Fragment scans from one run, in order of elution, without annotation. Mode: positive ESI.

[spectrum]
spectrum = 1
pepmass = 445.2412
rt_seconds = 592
117.1018,5
123.0347,3
180.0989,4
185.1221,5
193.1633,6
217.0337,3
340.2140,3
383.1334,3
399.2414,20
400.2310,4
426.3055,3
427.3483,4
428.3209,4
442.8581,4
443.2489,3
443.3321,26
445.2390,100

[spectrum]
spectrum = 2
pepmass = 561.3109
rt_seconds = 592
104.0444,5
124.0885,18
125.0971,5
127.0889,5
138.9381,5
165.0779,5
217.1726,5
235.1658,6
253.2690,5
266.8599,5
282.2878,17
381.2286,5
457.2654,8
480.3217,5
514.3790,5
515.3216,18
515.4828,5
559.2747,8
559.3183,10
559.3856,100
559.4683,9
559.5205,18

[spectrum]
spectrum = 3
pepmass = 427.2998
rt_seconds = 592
163.1150,11
165.0956,14
170.1494,7
230.1603,6
303.1015,7
332.0154,5
332.2600,4
386.9817,8
387.2347,5
393.1143,9
400.0693,13
425.2852,7
425.3226,4
425.4903,5
427.3024,100

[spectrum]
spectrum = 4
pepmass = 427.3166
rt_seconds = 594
103.0437,75
145.9851,42
165.0885,30
175.0295,49
242.2866,57
244.1010,53
370.3083,51
409.2811,43
424.4868,66
425.1348,100
425.4905,53

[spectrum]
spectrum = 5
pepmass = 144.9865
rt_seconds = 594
121.9664,100
131.9619,15

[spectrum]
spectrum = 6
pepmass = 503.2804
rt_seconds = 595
118.0803,5
123.0266,4
134.1011,4
151.1411,7
189.0126,3
269.2998,4
320.2238,3
339.1726,3
347.1693,3
396.0658,3
399.2331,9
447.2777,5
457.2697,9
458.2914,3
459.3455,5
501.2991,6
501.3440,15
503.2856,100

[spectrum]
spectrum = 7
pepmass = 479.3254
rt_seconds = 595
83.0872,9
98.9839,26
100.1189,10
107.0859,9
124.9426,7
156.1476,15
254.2444,6
267.1866,14
298.1945,7
311.1354,7
321.1421,7
431.2324,10
436.3471,5
448.9913,7
476.2248,7
476.2953,9
476.4217,9
477.2864,6
477.3273,6
479.3235,100

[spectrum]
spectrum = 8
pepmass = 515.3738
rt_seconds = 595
99.1179,25
134.0321,33
135.1156,36
206.1384,38
232.1581,29
253.1381,31
256.2637,27
283.2631,80
313.1955,29
328.1685,32
331.2108,35
427.2045,55
479.2760,32
495.3447,29
495.3937,37
512.3798,26
512.5012,100
512.7158,31
513.3535,38
513.4280,37
513.4631,38
513.5054,40

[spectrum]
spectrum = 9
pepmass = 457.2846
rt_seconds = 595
145.1282,100
181.0860,60
241.1207,57
289.1483,69
359.1940,46
397.2606,97
405.6564,86
411.2701,69
412.2714,54
453.3478,97
454.3432,71
454.5376,86
455.2782,69
455.3064,89
455.3418,54

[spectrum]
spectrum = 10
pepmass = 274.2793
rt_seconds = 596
162.0271,41
169.0871,85
187.9739,83
212.2377,59
214.0276,59
256.2629,100

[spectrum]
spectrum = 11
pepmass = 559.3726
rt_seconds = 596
81.0716,16
87.0458,29
124.0916,54
124.9367,21
135.0893,19
163.1539,22
177.0806,18
251.1882,20
311.2951,69
323.1358,27
406.0825,17
435.3261,21
445.2442,21
457.3253,29
479.3243,21
515.3200,100
516.3154,16
517.3208,19
525.5331,24
556.4002,35
556.5363,29
557.4325,21

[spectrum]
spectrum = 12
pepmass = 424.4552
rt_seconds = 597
121.1001,8
133.0895,7
140.0691,5
175.0663,7
200.2017,16
201.2125,8
204.0943,11
242.2757,6
244.0344,6
276.9636,8
323.1472,6
335.2714,7
351.2966,6
364.2170,11
377.3354,13
377.9395,9
384.9882,8
421.8546,6
422.2020,8
422.2369,53
424.4540,100

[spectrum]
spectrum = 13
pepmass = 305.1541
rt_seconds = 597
91.0555,5
126.0991,4
212.2423,3
214.7860,6
220.9026,4
222.9731,3
264.1217,3
303.1469,16
303.1843,6
303.2843,3
305.1567,100

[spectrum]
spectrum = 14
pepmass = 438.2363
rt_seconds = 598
87.0467,7
98.9857,100
99.0385,4
116.9933,12
186.2022,3
321.1332,3
377.1361,3

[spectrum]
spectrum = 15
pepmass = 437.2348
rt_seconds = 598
98.9853,100
116.9944,8
267.1750,3
437.2348,12

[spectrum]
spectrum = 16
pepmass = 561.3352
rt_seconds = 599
117.0952,4
124.0882,8
164.0853,5
205.1942,4
264.2634,4
267.1700,4
279.0784,4
282.2779,5
394.3974,4
457.2201,8
457.2825,8
472.3147,4
478.9848,7
515.3253,8
516.3302,4
536.8356,4
558.3658,10
558.4404,7
558.5380,8
558.6877,4
559.3832,100
559.5281,10

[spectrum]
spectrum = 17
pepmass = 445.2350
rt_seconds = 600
175.0955,3
177.1109,5
187.0321,6
237.1473,3
275.0233,6
286.1305,5
369.2335,5
376.3852,3
385.1042,4
385.2162,4
399.2397,17
400.2344,10
430.3157,3
443.2920,14
443.3374,26
445.2380,100

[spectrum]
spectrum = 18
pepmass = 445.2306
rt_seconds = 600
175.1298,16
327.0723,14
341.1665,9
399.2353,31
400.2482,39
404.9827,12
429.0856,15
443.2123,13
443.2909,80
443.3317,100

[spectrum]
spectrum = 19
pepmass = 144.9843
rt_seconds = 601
80.9382,4
121.9668,100
122.9704,9
131.8718,4
131.9619,23
133.9575,4
144.9821,51

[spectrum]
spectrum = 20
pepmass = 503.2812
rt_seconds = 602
105.0755,4
145.0095,6
283.2646,7
291.2292,4
305.2218,5
331.1616,4
359.7315,4
370.2378,6
415.2274,4
436.2799,6
457.2799,28
458.2608,6
458.2791,8
461.1858,4
462.9877,4
500.3803,4
501.3664,13
501.4269,4
503.2824,100

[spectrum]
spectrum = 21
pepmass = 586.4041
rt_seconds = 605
98.0624,23
115.0751,27
202.9024,30
203.0633,28
207.1450,29
259.0215,25
283.2651,24
405.1522,25
451.3133,41
464.4684,29
486.6937,31
513.0303,35
536.8857,25
565.5710,37
571.3350,30
582.8713,46
583.3100,25
583.3706,60
583.8726,28
583.9193,32
584.5498,30
586.4071,100

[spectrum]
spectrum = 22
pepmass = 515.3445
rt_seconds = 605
99.1190,31
104.0814,22
133.0904,19
177.1154,27
291.2220,16
306.1459,15
349.1457,23
380.0007,17
381.8004,13
427.2926,23
474.9893,18
491.2931,19
501.4848,13
512.5045,100
513.4062,36
513.5213,33

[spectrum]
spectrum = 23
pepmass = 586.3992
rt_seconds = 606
101.0588,9
115.0782,9
133.0900,17
153.1349,12
157.1244,9
163.0300,10
175.0496,15
223.1728,10
227.1284,13
250.2486,9
266.2475,11
301.6835,10
307.3073,9
312.3026,11
335.3443,9
345.2286,9
438.7933,18
582.8670,16
583.2910,11
583.3912,32
583.9280,19
586.4011,100

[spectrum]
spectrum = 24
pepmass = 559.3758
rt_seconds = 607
81.0332,9
87.0461,16
103.0424,6
135.0726,8
158.0689,6
165.0969,12
175.1465,6
233.1548,7
242.2818,8
280.1799,10
281.2089,11
293.1672,8
311.3044,9
430.3719,6
435.3744,6
457.2983,6
515.3218,14
556.1202,10
556.8884,8
557.3631,7
557.5334,20
559.3813,100

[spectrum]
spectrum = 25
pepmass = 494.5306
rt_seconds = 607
81.0727,6
89.0567,6
98.9833,32
132.9867,5
155.0139,6
175.1485,10
187.0324,6
226.9564,6
233.2174,6
242.2547,13
245.1066,7
267.1747,7
315.2331,6
354.2511,11
439.1982,8
453.3416,12
454.3412,7
469.9790,6
490.8778,6
491.4863,7
492.9338,7
494.5311,100

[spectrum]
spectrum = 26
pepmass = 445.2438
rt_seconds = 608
215.1280,8
217.1415,4
249.1833,6
295.1838,3
305.1331,6
306.9348,3
311.1826,4
311.2214,4
341.1962,4
359.2512,5
399.2346,11
400.2486,8
426.3176,4
428.2679,4
443.3034,29
443.3307,30
445.2423,100

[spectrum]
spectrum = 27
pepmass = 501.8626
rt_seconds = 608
87.0452,26
151.0864,54
204.1307,32
227.1075,37
232.0650,32
249.1189,24
249.1991,36
312.2933,35
315.1593,21
334.3073,27
336.9846,39
379.1938,26
396.8499,25
400.2305,33
411.2677,24
457.2803,100
458.2674,27
481.3399,27
498.4514,21
499.3137,48
500.2502,24
501.8609,25

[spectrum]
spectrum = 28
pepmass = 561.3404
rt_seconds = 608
89.0506,9
117.9607,7
139.0509,7
148.1198,7
174.0738,10
189.7998,8
282.2788,9
292.1473,8
310.2992,14
311.3054,8
349.2534,8
365.2611,9
415.2275,8
469.3274,7
473.2779,9
513.5209,12
515.3128,7
521.3309,7
559.1560,7
559.3136,12
559.3832,100
559.5211,26

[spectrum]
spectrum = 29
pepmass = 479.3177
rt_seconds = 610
98.9831,9
99.9888,6
100.1168,4
173.0250,6
243.2329,6
254.2909,7
267.1694,9
268.3040,6
284.3274,6
287.8360,4
292.3071,6
311.1429,10
409.2265,4
410.2014,4
410.9964,5
436.3548,5
437.9532,5
441.0622,6
461.0012,5
472.0163,6
477.2636,4
479.3244,100

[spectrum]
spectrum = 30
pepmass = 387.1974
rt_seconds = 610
147.1134,9
190.9062,7
207.2006,8
318.9926,7
341.1930,20
342.1965,6
344.9912,6
351.2004,8
385.2459,28
385.2809,33
387.2016,100

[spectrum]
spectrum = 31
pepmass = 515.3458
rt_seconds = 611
85.1034,73
87.0417,42
89.9668,76
167.1035,56
254.2587,69
264.2799,47
341.1390,64
399.2593,40
422.7838,78
428.1941,53
469.2845,42
469.3152,47
474.4657,49
478.9988,51
513.3303,53
513.3665,44
513.4093,100
513.5176,58
513.6616,47

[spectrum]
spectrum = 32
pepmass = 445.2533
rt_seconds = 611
152.0283,15
225.0423,19
232.1340,19
236.9895,16
249.0683,18
326.0317,12
399.1716,21
399.2383,62
404.9738,12
422.9589,14
425.8234,19
429.2279,14
429.3598,16
443.1444,15
443.2543,21
443.2948,91
443.3385,100

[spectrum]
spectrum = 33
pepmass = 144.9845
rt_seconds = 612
121.9664,100
131.9628,18
144.9822,43

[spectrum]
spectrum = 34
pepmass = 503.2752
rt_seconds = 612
117.0869,35
125.0238,25
215.9957,21
219.1019,43
268.2864,25
285.1672,27
299.1488,35
312.0889,20
353.2334,21
399.2292,46
413.3106,30
435.3132,21
457.1862,29
457.2865,95
460.4558,18
500.3492,24
500.4081,18
501.3817,100

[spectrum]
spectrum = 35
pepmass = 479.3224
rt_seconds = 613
85.0273,4
87.0452,4
98.9870,21
103.8587,3
113.1271,3
117.9616,4
200.1933,3
263.2209,4
267.1642,3
282.2862,4
335.3053,4
336.2009,4
359.2240,3
409.2004,3
415.3695,3
440.9868,4
460.2547,4
476.9944,3
477.1993,3
479.3244,100

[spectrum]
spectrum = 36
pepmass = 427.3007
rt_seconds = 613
116.1082,9
122.0564,8
142.9990,8
171.1366,6
195.0957,8
198.0614,6
205.8901,5
259.0948,4
276.2141,9
311.1497,8
361.0385,5
381.0330,5
383.2327,5
383.2862,4
399.7465,8
403.9833,5
427.3063,100

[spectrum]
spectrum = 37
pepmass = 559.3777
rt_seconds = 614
87.0532,4
124.0892,10
162.0927,6
164.0596,4
186.9968,6
279.2849,5
280.1569,4
285.0273,6
293.1954,6
311.2968,12
377.1940,5
459.3447,5
476.2846,5
490.3897,5
503.3334,4
515.3242,9
556.2538,8
556.3630,5
556.8428,5
557.3396,4
557.3843,9
559.3814,100

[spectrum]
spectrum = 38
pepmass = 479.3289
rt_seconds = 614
98.9854,21
124.9339,16
165.0921,7
174.9363,7
254.2470,7
273.1317,9
281.0123,6
283.2635,10
311.1344,14
312.2939,7
387.2318,6
414.9617,5
476.2632,6
479.3255,100

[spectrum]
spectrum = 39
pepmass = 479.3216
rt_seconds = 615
98.9839,9
131.0461,6
133.0833,4
158.9682,4
177.1101,5
200.2048,7
210.2173,6
256.2622,5
267.1790,4
268.1751,4
277.1069,6
283.1831,4
311.1328,3
351.9496,5
368.3831,3
382.3409,3
419.9225,5
435.3530,4
441.2585,5
458.0677,5
477.3283,9
479.3214,100

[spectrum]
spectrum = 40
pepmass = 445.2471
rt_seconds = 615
115.0755,5
161.0773,4
327.2744,4
341.1915,4
346.9378,3
351.1827,4
387.0387,4
399.2334,11
412.3115,5
428.3098,4
443.2206,10
443.3150,18
445.2425,100

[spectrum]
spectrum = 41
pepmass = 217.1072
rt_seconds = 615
135.0693,8
200.1116,7
203.1314,5
217.1057,100

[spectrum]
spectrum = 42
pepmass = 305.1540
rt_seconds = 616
91.0583,7
121.1617,5
167.1143,7
210.1107,5
220.8826,4
237.0706,4
280.9121,4
305.1572,100

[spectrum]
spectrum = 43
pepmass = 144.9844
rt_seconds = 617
121.9665,100
131.9604,18
144.9827,33

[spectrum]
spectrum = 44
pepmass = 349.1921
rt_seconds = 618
122.0948,50
206.0592,33
291.1862,46
311.1391,46
320.9540,31
347.1358,100

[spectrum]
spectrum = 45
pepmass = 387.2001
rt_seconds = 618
82.9494,8
89.0609,7
181.1055,6
268.2320,8
301.1496,9
324.3210,5
326.3869,4
340.6825,11
341.1976,13
342.1990,10
371.2364,4
384.7621,5
385.2522,30
385.2963,24
387.1966,100

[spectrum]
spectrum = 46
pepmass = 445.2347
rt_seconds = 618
181.0889,3
181.1167,3
183.0645,4
187.0446,4
236.9887,4
283.1476,4
292.1966,5
312.2497,4
341.1906,3
363.2208,4
371.2204,6
386.0236,7
389.2055,4
399.2029,5
399.2363,9
401.2340,4
443.2982,7
443.3365,20
445.2393,100

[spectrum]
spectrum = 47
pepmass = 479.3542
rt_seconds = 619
98.9844,100
124.9348,23
132.0905,23
140.9739,33
174.0712,28
177.1118,22
225.0356,20
262.9276,26
271.1808,20
283.2684,24
293.1851,28
303.1061,18
311.1366,26
321.1345,20
355.1179,20
409.1696,40
419.4543,23
421.2293,18
436.9772,21
437.3692,25
439.0039,24
456.3369,18

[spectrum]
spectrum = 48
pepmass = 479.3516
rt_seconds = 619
124.9378,100
138.1378,54
163.0327,76
189.0465,32
227.2014,52
251.0492,42
251.1299,46
283.2606,48
293.1840,54
295.1508,36
307.7138,54
311.2914,44
312.3010,58
329.2174,50
333.9717,66
353.2343,46
462.2737,34
477.4176,52

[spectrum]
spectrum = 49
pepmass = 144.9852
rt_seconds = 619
121.9665,100
123.9617,5
131.9641,29
144.9825,34

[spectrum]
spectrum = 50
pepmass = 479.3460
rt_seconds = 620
89.0609,59
99.1186,72
103.0760,41
152.0593,60
173.0123,52
228.2107,43
250.0942,43
255.2822,41
256.3082,53
273.1096,53
284.2744,67
311.1295,100
351.2382,47
370.0044,45
372.9840,45
394.9925,50
414.8132,67
415.2496,60
421.1427,43
421.2310,52
435.3235,57
437.3760,55

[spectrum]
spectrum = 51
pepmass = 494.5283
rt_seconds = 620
87.0484,9
98.9829,6
158.9666,5
165.0832,5
179.0109,6
187.0362,7
218.1024,7
233.8952,4
242.2490,6
251.0465,8
265.8286,4
270.2827,5
298.1686,7
327.1015,6
435.2375,4
435.3745,7
438.5193,4
453.3268,7
489.7988,5
491.8181,7
492.5478,6
494.5316,100

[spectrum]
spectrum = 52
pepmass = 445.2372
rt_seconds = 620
175.0305,5
329.1352,6
335.4159,9
360.0222,5
399.2296,4
399.2624,4
428.3086,7
443.3047,26
445.2416,100

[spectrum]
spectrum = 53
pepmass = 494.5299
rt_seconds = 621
98.9833,7
130.1221,9
175.0367,6
261.1657,5
270.2763,4
270.3136,6
274.7943,5
283.8190,4
284.2962,8
288.8429,7
327.1377,5
343.2128,8
405.2569,4
435.3557,5
437.2015,5
453.3241,5
457.3367,5
489.7986,13
492.5083,4
494.5321,100

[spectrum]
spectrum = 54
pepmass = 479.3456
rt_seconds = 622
98.9824,39
124.9376,53
133.0903,33
178.0611,36
211.1355,35
218.9224,53
233.0758,35
272.9793,59
282.2867,33
302.9882,45
304.1194,32
307.2022,58
311.1353,100
312.1529,59
313.2782,48
315.1994,42
410.1761,71
412.9151,33
417.2001,35
421.2401,48
451.1588,30
477.6628,36

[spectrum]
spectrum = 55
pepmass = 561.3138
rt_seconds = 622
124.0350,5
171.1338,5
212.8337,7
215.0230,6
282.2773,9
301.7232,5
307.3085,7
308.3182,5
310.3130,8
312.2961,7
363.2010,9
363.2637,5
399.2419,6
457.2874,10
473.2753,7
497.2363,8
524.7076,5
544.0245,9
557.2958,7
557.4273,7
559.3817,100
559.5165,30

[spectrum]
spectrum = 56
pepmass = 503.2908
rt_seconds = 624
133.0882,26
151.0918,22
168.0787,13
185.9628,16
341.1980,18
371.1695,15
457.2796,100
458.2982,12
459.2777,12
478.8304,15
500.3569,15
501.2846,18
501.3405,35
501.3808,22
501.5181,15

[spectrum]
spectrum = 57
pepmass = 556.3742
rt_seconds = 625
87.0463,34
98.9808,21
117.0936,27
145.0881,38
186.9579,19
222.9876,28
311.2594,36
311.2963,40
380.3833,22
457.2895,18
509.4084,21
512.7534,24
515.3225,18
527.3926,18
541.0631,25
553.2371,18
553.3434,29
553.8630,100
554.3442,21
554.4186,40
554.4516,29
556.3745,69

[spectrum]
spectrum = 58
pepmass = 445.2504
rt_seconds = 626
90.9775,20
121.0669,36
148.9395,31
226.9541,25
307.9767,19
308.8463,28
309.0753,27
338.2786,17
341.1939,47
352.6792,24
366.9593,18
372.2406,24
392.4710,25
399.2318,77
413.3873,27
421.2240,18
428.3015,26
442.3623,19
443.2856,89
443.3388,100

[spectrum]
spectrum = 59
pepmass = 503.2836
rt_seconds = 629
117.0909,3
195.1201,4
228.0981,6
237.1481,4
255.0575,7
286.9967,7
336.8279,4
336.9795,4
371.1818,4
387.2523,3
402.2132,3
411.2776,4
430.2045,4
437.1973,9
438.1627,4
438.2451,4
457.2779,6
458.2762,3
461.9886,5
501.3543,11
501.3817,8
503.2825,100

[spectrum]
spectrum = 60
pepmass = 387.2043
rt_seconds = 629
210.0160,25
220.9315,24
282.9159,17
338.9450,19
341.1811,20
342.1932,50
343.9337,26
371.2355,23
385.1802,19
385.2242,21
385.2846,100

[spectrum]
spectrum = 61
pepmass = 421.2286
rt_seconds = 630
80.9462,11
146.9858,23
178.0561,9
183.2106,8
223.1163,6
234.1410,10
272.0972,15
303.1474,10
321.1395,8
348.2832,6
363.1921,13
377.2177,7
419.2266,8
419.2754,11
421.2341,100

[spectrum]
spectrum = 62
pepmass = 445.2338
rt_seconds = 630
135.9123,6
274.8829,6
291.0803,6
295.1879,4
325.9858,6
338.8483,6
341.1877,10
349.0507,7
359.2003,7
378.9930,5
379.0612,6
399.2278,17
427.3664,5
443.3003,30
443.3258,45
445.2401,100

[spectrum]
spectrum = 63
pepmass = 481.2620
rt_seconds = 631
90.9747,4
91.9795,5
107.9594,6
109.1011,6
131.0867,4
177.1137,4
311.1334,6
317.1645,7
329.1442,6
412.2260,5
419.2361,6
421.1881,4
461.3834,5
465.4042,10
474.8698,5
476.3316,4
478.5019,4
479.2126,13
479.3219,100
479.4881,5
479.5383,6
481.2554,35

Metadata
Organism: Homo sapiens
MS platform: maXis
Study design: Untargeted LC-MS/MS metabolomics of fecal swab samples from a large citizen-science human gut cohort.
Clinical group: healthy
Material: feces
Extract: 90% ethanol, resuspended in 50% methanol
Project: AmericanGut3K dataset
Tags: Fecal
